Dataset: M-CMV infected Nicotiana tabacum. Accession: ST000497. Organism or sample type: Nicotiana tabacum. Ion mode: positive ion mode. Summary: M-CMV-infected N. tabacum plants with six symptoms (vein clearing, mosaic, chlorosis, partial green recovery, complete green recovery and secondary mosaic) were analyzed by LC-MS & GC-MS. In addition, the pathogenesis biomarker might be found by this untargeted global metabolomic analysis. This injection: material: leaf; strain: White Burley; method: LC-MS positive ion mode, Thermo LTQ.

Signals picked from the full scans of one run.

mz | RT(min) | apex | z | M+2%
223.1 | 6.34 | 1.5e4 | - | -
237.0 | 6.35 | 1.3e4 | - | -
202.0 | 6.35 | 3.0e4 | - | -
288.1 | 6.35 | 1.6e4 | - | -
218.1 | 6.36 | 1.7e4 | - | -
94.1 | 6.37 | 3.1e4 | - | -
305.1 | 6.37 | 2.3e4 | - | -
303.4 | 6.37 | 2.3e4 | - | -
200.1 | 6.39 | 3.3e4 | - | -
286.3 | 6.39 | 2.1e4 | - | -
194.0 | 6.40 | 3.2e4 | - | -
92.0 | 6.40 | 2.1e4 | - | -
297.0 | 6.40 | 1.7e4 | - | -
239.2 | 6.40 | 1.6e4 | - | -
295.1 | 6.42 | 3.0e4 | - | -
80.2 | 6.44 | 1.6e4 | - | -
233.0 | 6.45 | 1.3e4 | - | -
186.1 | 6.45 | 5.3e4 | - | -
188.0 | 6.45 | 2.2e4 | - | -
212.9 | 6.46 | 3.1e4 | - | -
217.1 | 6.46 | 2.2e4 | - | -
193.2 | 6.46 | 1.7e4 | - | -
246.0 | 6.46 | 1.6e4 | - | -
219.0 | 6.46 | 1.5e4 | - | -
266.1 | 6.48 | 1.4e4 | - | -
82.9 | 6.48 | 3.2e4 | - | -
165.0 | 6.49 | 3.4e4 | - | -
184.1 | 6.52 | 3.9e4 | - | -
105.1 | 6.52 | 3.4e4 | - | -
211.0 | 6.52 | 1.7e4 | - | -
324.0 | 6.56 | 1.3e4 | - | -
115.3 | 6.58 | 6.0e4 | - | -
287.0 | 6.62 | 3.2e4 | - | -
162.1 | 6.63 | 2.5e4 | - | -
209.9 | 6.64 | 5.9e4 | - | -
95.7 | 6.70 | 6.7e4 | - | -
303.5 | 6.79 | 1.5e4 | - | -
286.3 | 6.83 | 1.9e4 | - | -
303.5 | 6.99 | 1.5e4 | - | -
295.5 | 7.20 | 2.8e4 | - | -
